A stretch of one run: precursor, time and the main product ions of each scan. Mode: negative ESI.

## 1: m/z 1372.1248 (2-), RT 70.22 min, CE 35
Mass|I
1010.2291|999

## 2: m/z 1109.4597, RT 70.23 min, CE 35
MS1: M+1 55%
Mass|I
727.4482|341
803.1322|303
819.6410|519
902.2710|846
931.2727|999
932.0505|308
1067.4392|196

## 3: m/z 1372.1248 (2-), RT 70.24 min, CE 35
Mass|I
747.3979|999

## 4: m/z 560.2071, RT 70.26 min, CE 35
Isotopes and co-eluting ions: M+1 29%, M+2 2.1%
Mass|I
390.2971|60
391.3580|65
439.4026|61
465.3532|61
482.2998|136
483.3165|300
498.2603|62
499.3306|172
516.2477|194
517.2681|532
526.2337|45
527.2632|100
542.2419|310
543.2761|999

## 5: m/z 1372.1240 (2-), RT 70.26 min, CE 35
Mass|I
1001.8837|999
1285.2683|282

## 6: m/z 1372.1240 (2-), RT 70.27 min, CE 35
Mass|I
1015.3037|999
1032.4308|321

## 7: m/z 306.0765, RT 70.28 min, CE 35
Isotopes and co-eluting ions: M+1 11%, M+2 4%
Mass|I
127.9233|82
142.9834|132
144.0536|74
159.9504|126
160.9460|60
177.0712|83
179.0578|64
180.0919|83
254.0949|589
255.1582|930
272.1789|741
273.1975|999
288.0787|393
289.1448|769

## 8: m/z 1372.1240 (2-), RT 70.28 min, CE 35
Mass|I
470.2681|409
1177.4845|430
1228.4507|999
1325.3325|240

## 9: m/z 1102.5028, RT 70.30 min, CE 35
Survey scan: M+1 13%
Mass|I
537.9286|75
727.2970|208
746.6627|99
800.3533|111
887.5577|616
888.3547|708
926.6031|243
1054.2170|235
1072.5227|101
1084.3328|999
1084.9410|249

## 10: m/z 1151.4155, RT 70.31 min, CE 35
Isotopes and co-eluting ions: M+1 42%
Mass|I
358.9894|523
359.9525|249
373.2700|48
430.2928|55
601.1230|999
602.1848|274
835.3035|61
870.4474|36
891.0886|78
907.1763|37
908.1245|216
909.2777|318
1132.1001|129
1133.3514|125

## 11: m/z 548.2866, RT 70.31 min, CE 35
Mass|I
179.0005|61
210.1063|53
254.0705|498
272.1920|99
288.0601|491
306.0980|999
340.1052|83
418.3831|35
452.4135|69
470.3958|91
496.3783|62
504.3904|124
514.2355|125
530.3198|63

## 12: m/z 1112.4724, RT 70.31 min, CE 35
Mass|I
483.2072|94
569.4757|387
804.7676|163
833.0858|346
865.3250|64
966.3519|76
983.3917|49
984.7704|305
1020.1572|205
1050.6357|999
1068.5560|167

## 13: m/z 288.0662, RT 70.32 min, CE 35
Mass|I
159.8475|34
170.9784|29
179.0493|37
210.1360|23
213.0570|36
254.0585|999

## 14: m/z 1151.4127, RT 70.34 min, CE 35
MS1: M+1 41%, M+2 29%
Mass|I
359.1015|724
359.9937|246
386.0327|88
601.1456|999
602.1650|272
603.3743|82
604.3848|123
666.8725|180
891.3837|157
908.3502|174
909.2972|431
935.5104|84
952.2913|56
1022.4543|69

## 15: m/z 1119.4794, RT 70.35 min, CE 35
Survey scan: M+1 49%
Mass|I
328.1702|223
341.0527|100
492.3860|104
570.4459|129
583.0605|180
617.4149|165
635.1951|795
745.5206|105
825.2826|224
833.3037|172
843.3228|147
877.3169|999
1075.2882|267
1101.4009|225

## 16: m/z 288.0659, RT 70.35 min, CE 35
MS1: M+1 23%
Mass|I
160.0024|48
179.1466|28
213.0211|26
254.0565|999

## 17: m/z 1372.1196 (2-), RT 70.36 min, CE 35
Mass|I
1331.2219|999

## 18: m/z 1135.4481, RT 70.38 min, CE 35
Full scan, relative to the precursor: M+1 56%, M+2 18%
Mass|I
472.9841|55
572.6523|95
586.3483|52
633.0277|167
651.1346|968
775.2349|86
778.9526|107
825.3214|90
849.4072|261
893.3031|999
969.5004|98
1015.6208|121
1091.5197|150
1117.5488|128

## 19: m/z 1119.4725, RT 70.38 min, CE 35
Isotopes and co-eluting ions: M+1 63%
Mass|I
328.1272|135
570.4840|247
583.1538|93
617.3953|218
635.2910|476
714.1332|112
775.6140|124
859.3662|78
877.3800|999
956.5476|83
967.5598|71
999.3470|72
1075.5519|208
1101.2776|132

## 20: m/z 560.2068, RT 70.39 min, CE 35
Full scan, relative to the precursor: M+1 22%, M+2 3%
Mass|I
482.2653|43
483.3654|28
484.3163|56
500.3455|35
510.3935|130
517.1637|35
518.2935|130
528.2952|98
543.4067|67
544.3694|999

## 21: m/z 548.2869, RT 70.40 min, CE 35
Mass|I
179.1280|46
210.0891|45
254.1614|477
272.1429|64
288.1287|530
306.0905|999
316.1221|32
340.1810|58
452.3851|77
470.3871|107
496.2812|59
504.4606|150
514.3804|124
530.2775|43

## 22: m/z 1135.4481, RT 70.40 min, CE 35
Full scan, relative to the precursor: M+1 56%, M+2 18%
Mass|I
345.0692|124
586.3837|152
633.1581|226
651.5066|533
781.5342|122
782.4268|266
850.4489|204
875.4243|253
876.5199|133
893.3621|454
894.3632|999
902.0618|174
1092.2771|334
1118.4669|344

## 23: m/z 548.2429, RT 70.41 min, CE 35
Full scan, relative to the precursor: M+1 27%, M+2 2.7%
Mass|I
179.0478|76
210.0631|63
254.1057|420
272.0458|77
288.0762|605
306.0921|999
316.2079|44
340.1314|86
452.4620|49
470.2123|87
496.3525|56
504.3930|129
514.3503|136
530.3139|58

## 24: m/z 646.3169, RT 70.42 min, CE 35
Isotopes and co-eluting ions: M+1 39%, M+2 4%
Mass|I
210.1689|71
254.0932|208
272.1932|999
306.1761|36
373.3543|208
628.2772|22

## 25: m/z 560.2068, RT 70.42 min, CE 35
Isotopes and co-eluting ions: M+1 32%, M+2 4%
Mass|I
269.1707|43
441.2860|38
466.4224|54
482.4609|23
484.3433|61
500.2813|44
510.3364|135
518.2402|96
528.3240|136
544.2508|999

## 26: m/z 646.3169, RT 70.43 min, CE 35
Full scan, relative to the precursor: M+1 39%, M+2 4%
Mass|I
210.1018|53
254.1520|274
255.2044|89
272.1126|999
273.0449|325
306.0771|44
307.3167|47
373.3297|142
374.2723|208
471.2239|30
518.2219|24
601.4658|20
629.3058|23

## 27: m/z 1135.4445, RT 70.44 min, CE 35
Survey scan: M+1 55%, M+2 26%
Mass|I
445.3218|131
470.4575|151
473.1576|129
548.4746|112
633.0801|130
651.3461|494
771.0205|134
828.1129|129
875.4840|253
893.3633|999
928.2109|135
938.1427|100
1074.5874|139
1117.1838|124

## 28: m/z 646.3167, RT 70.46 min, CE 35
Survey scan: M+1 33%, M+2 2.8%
Mass|I
210.0844|50
254.0614|211
255.2019|71
272.1589|999
273.1044|221
306.1648|61
373.3593|167
374.3211|111

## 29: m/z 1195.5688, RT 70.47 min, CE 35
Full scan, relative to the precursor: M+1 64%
Mass|I
850.1521|103
871.9462|77
923.1351|999
937.4530|135
987.3453|80
1017.2546|442
1159.3184|103

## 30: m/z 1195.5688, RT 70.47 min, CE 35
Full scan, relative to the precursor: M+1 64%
Mass|I
537.2713|151
727.4266|257
915.8165|322
1058.3456|999
1067.6619|340
1175.8083|227
1178.9493|230

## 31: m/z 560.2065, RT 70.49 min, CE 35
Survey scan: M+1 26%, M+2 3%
Mass|I
346.1804|32
356.2277|35
372.2721|52
390.3051|128
407.2942|42
438.3312|116
464.2998|78
472.4111|42
482.3355|483
498.3752|278
508.3013|43
516.2715|690
526.3204|78
542.2272|999

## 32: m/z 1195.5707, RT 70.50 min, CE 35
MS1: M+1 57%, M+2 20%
Mass|I
558.5311|725
618.4606|434
755.8228|240
907.5040|999
1002.8707|486
1073.4795|240
1170.9434|879

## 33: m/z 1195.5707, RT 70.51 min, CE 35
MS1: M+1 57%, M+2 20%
Mass|I
630.6116|506
631.3881|364
923.2122|999
954.3038|176
1028.6685|224
1081.3921|799
1102.7292|598
1131.7410|727
1178.3204|559

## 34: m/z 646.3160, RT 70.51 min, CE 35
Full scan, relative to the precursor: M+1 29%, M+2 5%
Mass|I
210.1856|52
254.1947|237
255.1933|149
256.2057|41
272.1065|999
273.1194|503
274.2028|286
306.1256|44
307.0786|33
308.2541|58
374.3415|187
375.3560|154
518.6330|38

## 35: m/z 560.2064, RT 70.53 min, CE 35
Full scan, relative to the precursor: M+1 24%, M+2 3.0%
Mass|I
372.2599|51
390.1987|124
407.2855|37
420.3963|37
438.4278|86
441.2900|46
464.3860|73
472.3253|57
482.2959|414
498.2829|220
508.2498|46
516.2758|620
526.2520|75
542.2633|999

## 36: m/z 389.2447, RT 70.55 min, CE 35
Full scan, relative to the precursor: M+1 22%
Mass|I
144.9931|242
229.1498|77
281.0728|70
305.0170|114
324.9229|118
327.1641|119
343.2123|586
345.0990|185
353.2220|250
357.1954|63
360.9821|78
371.3024|999
372.1549|285
373.2475|79

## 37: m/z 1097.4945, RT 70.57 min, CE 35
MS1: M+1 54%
Mass|I
507.0553|212
772.7220|199
789.4708|772
816.9708|340
843.7499|267
871.2927|315
923.6073|874
979.5015|342
981.1211|314
1001.4913|112
1082.1198|999

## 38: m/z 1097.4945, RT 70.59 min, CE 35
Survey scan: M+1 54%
Mass|I
579.3251|284
845.2482|131
886.9608|999
902.3043|578
959.3928|496
971.9198|269
982.1812|219
1000.4880|595
1034.4808|273

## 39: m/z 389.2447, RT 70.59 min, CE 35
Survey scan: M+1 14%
Mass|I
127.0517|84
145.0818|428
259.0943|44
261.2854|110
281.1587|51
301.0057|51
325.0302|71
327.3438|43
343.2090|297
345.2060|222
360.7173|78
371.2799|999
372.3784|118
373.3447|57

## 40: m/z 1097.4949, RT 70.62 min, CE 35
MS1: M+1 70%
Mass|I
383.0146|186
415.2168|179
493.2011|456
507.1082|252
530.1487|125
646.5784|140
775.2960|274
790.2310|338
793.0591|361
882.8921|516
992.2102|905
1023.7684|999
1075.0056|135

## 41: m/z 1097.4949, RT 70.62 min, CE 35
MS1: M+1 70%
Mass|I
668.5923|647
737.4631|288
749.7449|227
756.8124|218
767.5438|204
789.9813|162
807.4579|536
812.4630|379
923.5668|999
1080.0834|250

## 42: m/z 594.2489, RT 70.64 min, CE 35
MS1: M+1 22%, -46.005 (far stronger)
Mass|I
516.4886|160
518.1636|64
550.2490|999
562.5221|22
575.4819|68
576.5179|46

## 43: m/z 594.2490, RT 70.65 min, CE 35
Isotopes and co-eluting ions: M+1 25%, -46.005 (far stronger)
Mass|I
484.4514|27
516.3989|161
518.1771|53
550.3121|999
562.2040|22

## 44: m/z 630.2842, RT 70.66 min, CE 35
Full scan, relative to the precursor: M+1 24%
Mass|I
210.1279|74
254.0919|192
272.1946|999
354.4024|45
357.1877|375
417.4114|22
432.1793|55
477.1849|31
494.7854|22
584.8353|48
593.7810|22

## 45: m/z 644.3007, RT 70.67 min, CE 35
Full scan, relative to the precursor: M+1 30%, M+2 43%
Mass|I
210.1056|69
254.0596|129
272.1460|999
306.0841|161
313.1334|81
356.2303|78
371.1583|367
492.1705|75
506.2892|134
515.2564|89
523.2430|101
524.3113|585
598.2393|174
626.2423|158

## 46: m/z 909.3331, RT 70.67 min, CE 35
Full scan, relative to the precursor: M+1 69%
Mass|I
537.3346|77
577.4698|24
591.3359|42
671.1972|25
683.3757|248
697.4653|193
701.2903|66
713.3193|999
715.3256|66
727.1142|22
733.3853|106
767.3545|83
861.4641|96
891.3102|105

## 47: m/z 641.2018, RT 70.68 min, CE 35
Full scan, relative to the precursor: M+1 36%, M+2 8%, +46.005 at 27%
Mass|I
313.1117|63
503.2245|999
505.1356|24
545.3519|52
596.9111|30
623.4664|42

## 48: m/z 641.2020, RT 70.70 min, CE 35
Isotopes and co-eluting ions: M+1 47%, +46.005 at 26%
Mass|I
313.2330|88
503.2875|999
505.0992|29
545.5038|21
623.3691|37

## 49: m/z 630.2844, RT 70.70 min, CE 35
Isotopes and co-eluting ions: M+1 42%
Mass|I
210.1578|64
254.1193|225
272.2395|999
307.8692|34
357.3119|280
359.0632|38
389.3063|40
476.2935|105
477.4121|92
568.2529|51
585.7429|32
597.3190|46
612.3204|47
614.1669|58

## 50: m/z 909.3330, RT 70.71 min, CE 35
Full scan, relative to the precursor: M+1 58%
Mass|I
537.2904|53
591.4525|23
683.3810|116
697.4775|66
701.4183|46
711.5167|21
713.3758|999
715.3921|26
727.3435|31
733.3899|49
767.4311|111
861.4761|99
873.2272|31
891.3504|97

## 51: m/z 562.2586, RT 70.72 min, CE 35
Mass|I
269.1922|999
306.2131|62
320.1691|308
365.3689|77
380.7758|65
431.3017|347
466.4860|97
484.3578|81
500.1922|90
510.3199|171
518.2846|297
526.3701|118
528.4133|299
544.3336|732

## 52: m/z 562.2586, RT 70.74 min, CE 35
Mass|I
254.1276|42
269.1743|623
302.2172|104
320.2488|109
431.1381|115
482.5409|48
484.2368|170
486.7384|49
499.9559|75
510.4051|89
518.3147|139
526.5290|56
528.2689|268
544.2906|999

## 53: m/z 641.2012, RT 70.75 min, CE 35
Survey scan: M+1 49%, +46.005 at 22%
Mass|I
313.2720|36
314.1077|53
503.2797|355
504.2501|999
522.1789|21
624.4127|52

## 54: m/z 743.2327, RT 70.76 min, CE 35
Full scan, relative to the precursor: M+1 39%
Mass|I
262.3305|25
370.9957|55
425.2968|36
472.1254|25
519.5753|36
549.1884|999
551.6630|26
567.2938|34
601.3143|39
683.3524|25
711.3738|22
725.4437|31

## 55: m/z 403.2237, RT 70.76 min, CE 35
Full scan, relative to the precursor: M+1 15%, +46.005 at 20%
Mass|I
205.2076|23
231.1071|38
257.0958|28
274.2179|33
276.3062|84
339.3334|46
340.9554|25
357.0981|75
359.3094|999
385.4128|23

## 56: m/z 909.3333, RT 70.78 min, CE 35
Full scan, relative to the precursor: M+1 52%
Mass|I
684.4319|28
713.3307|780
714.3503|999
715.1394|26
728.4269|24
767.4067|81
768.4335|130
861.5417|53
862.3843|132
874.4407|27
891.2618|27
892.3511|80

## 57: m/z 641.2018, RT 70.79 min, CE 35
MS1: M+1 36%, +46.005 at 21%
Mass|I
313.3454|67
314.2706|44
486.2895|27
503.2762|412
504.3186|999
506.1921|35
546.2941|21
598.5045|21
624.3086|52

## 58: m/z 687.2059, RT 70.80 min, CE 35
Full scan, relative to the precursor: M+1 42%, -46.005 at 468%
Mass|I
261.3160|185
288.2303|317
355.2202|263
393.1655|676
429.3315|244
451.3224|290
510.7210|208
526.6553|212
639.8572|226
641.0314|999
646.2946|177
655.1189|238
659.1301|271
669.3973|531

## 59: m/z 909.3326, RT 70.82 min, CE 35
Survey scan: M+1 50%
Mass|I
713.3393|999
714.3684|648
767.3881|111
768.4669|60
861.4104|60
862.3071|75
891.1702|54
892.3117|24

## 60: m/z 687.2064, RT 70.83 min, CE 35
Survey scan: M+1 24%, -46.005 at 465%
Mass|I
280.3489|698
286.3045|567
374.0048|296
429.4551|422
495.4852|459
558.3824|277
641.0934|999
641.8660|931
649.6103|358
651.2723|612
655.2628|306
656.6385|279
668.5505|383
669.3857|546

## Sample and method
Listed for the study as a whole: Petroselinum crispum, blank sample
Instrument: LTQ-FT (Thermo Fisher Scientific)
Sample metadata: treatment: cultivation shelf grown; organism: Petroselinum crispum; cultivar: Paramount
Project: LC-MS analysis of parsley
